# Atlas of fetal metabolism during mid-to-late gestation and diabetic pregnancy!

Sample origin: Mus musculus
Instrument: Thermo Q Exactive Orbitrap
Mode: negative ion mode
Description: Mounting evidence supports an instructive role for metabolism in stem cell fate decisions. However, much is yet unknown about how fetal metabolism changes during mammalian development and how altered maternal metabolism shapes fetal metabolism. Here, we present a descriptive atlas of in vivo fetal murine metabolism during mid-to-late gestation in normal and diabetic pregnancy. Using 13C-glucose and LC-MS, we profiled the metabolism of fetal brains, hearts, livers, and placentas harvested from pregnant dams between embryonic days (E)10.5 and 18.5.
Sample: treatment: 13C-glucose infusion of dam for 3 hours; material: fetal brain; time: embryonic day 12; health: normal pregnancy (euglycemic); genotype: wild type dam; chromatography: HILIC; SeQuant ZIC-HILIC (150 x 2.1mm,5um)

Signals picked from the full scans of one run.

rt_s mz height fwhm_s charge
115 156.1014 1.2e6 14 -
115 171.1011 4.7e5 28 -
115 264.0996 4.3e5 8 -
115 243.1330 4.1e5 17 -
115 304.1323 3.5e5 11 -
118 273.1270 2.3e7 8 1
118 601.3251 1.6e7 14 1
118 115.0749 1.1e7 8 -
118 300.1590 9.1e6 14 2
118 129.0541 9.0e6 11 1
118 226.1436 3.7e6 8 1
118 357.2381 2.6e6 11 1
118 240.1229 1.8e6 11 1
118 307.1486 1.5e6 8 -
118 330.1477 9.7e5 8 -
118 152.5329 8.6e5 11 -
118 190.1434 6.8e5 8 -
118 599.3096 4.6e5 8 -
118 288.1805 4.5e5 11 -
118 188.0373 4.2e5 11 -
118 182.1535 3.5e5 14 -
118 159.1010 3.5e5 14 -
118 164.9766 3.3e5 11 -
118 154.0857 3.0e5 20 -
118 287.1427 2.9e5 14 -
120 199.1437 9.8e6 11 1
120 135.0435 7.4e6 11 -
120 615.3042 4.3e6 8 1
120 112.9839 2.4e6 9 -
120 214.1071 2.0e6 9 -
120 158.1170 1.5e6 9 -
120 200.1277 1.4e6 11 -
120 242.1387 1.3e6 11 -
120 214.1435 9.5e5 11 -
120 202.1071 7.7e5 9 -
120 181.1332 6.1e5 9 -
120 306.0751 5.7e5 11 -
120 258.1338 5.2e5 9 -
120 236.0915 5.2e5 9 -
120 226.1072 4.2e5 9 -
120 228.1229 3.8e5 14 -
120 212.1277 3.8e5 11 -
120 165.0541 3.7e5 12 -
120 254.1151 3.3e5 11 -
126 103.0385 8.3e5 21 -
126 190.0528 4.4e5 40 -
129 101.0592 8.4e5 58 1
129 115.0384 4.4e5 31 -
132 186.1120 1.0e7 56 1
132 148.9993 2.4e6 22 1
132 179.0100 3.6e5 22 -
138 121.0418 8.0e5 12 1
138 120.9930 7.0e5 9 1
138 134.0455 4.9e5 37 1
142 121.0278 6.6e7 25 1
145 117.0541 5.6e5 44 1
145 121.0231 4.8e5 31 -
145 121.0324 4.5e5 34 -
145 121.0314 4.0e5 34 -
148 121.0426 7.2e5 16 1
148 121.0625 5.5e5 25 1
151 166.0528 2.9e6 31 -
151 120.9920 6.3e5 25 -
151 125.0339 3.1e5 38 -
154 121.0413 5.3e5 12 -
157 122.0313 3.4e6 22 -
160 166.0528 2.8e6 19 -
160 194.0114 4.7e5 34 1
170 87.0436 4.3e5 50 1
170 121.0637 2.9e5 16 -
173 172.0964 5.1e5 50 1
182 103.0385 2.5e6 16 -
185 204.0652 3.0e5 35 1
192 437.2121 3.8e5 32 -
198 218.1022 6.4e6 50 1
198 111.0184 1.7e6 28 1
201 87.0072 8.4e5 34 1
217 189.0026 9.9e5 32 1
217 130.0493 7.7e5 48 1
217 117.0177 6.9e5 29 1
217 379.0139 4.6e5 22 1
220 356.0278 8.2e5 22 1
220 134.0456 4.8e5 35 1
223 166.0164 6.0e6 41 1
226 89.0228 2.2e6 13 -
230 92.0329 2.0e6 10 -
230 90.0261 9.7e5 10 -
233 166.0527 2.9e6 25 -
233 181.0491 1.1e6 32 1
236 160.0599 9.8e5 42 1
236 178.0164 7.2e5 36 1
236 196.0270 5.0e5 39 1
239 164.0701 5.6e6 23 1
239 89.0454 1.1e6 26 1
243 92.0328 2.6e7 23 1
243 89.0137 1.4e6 16 1
243 89.0313 1.2e6 16 1
243 89.0002 1.2e6 13 1
243 89.0204 8.9e5 29 1
243 89.0442 6.8e5 13 -
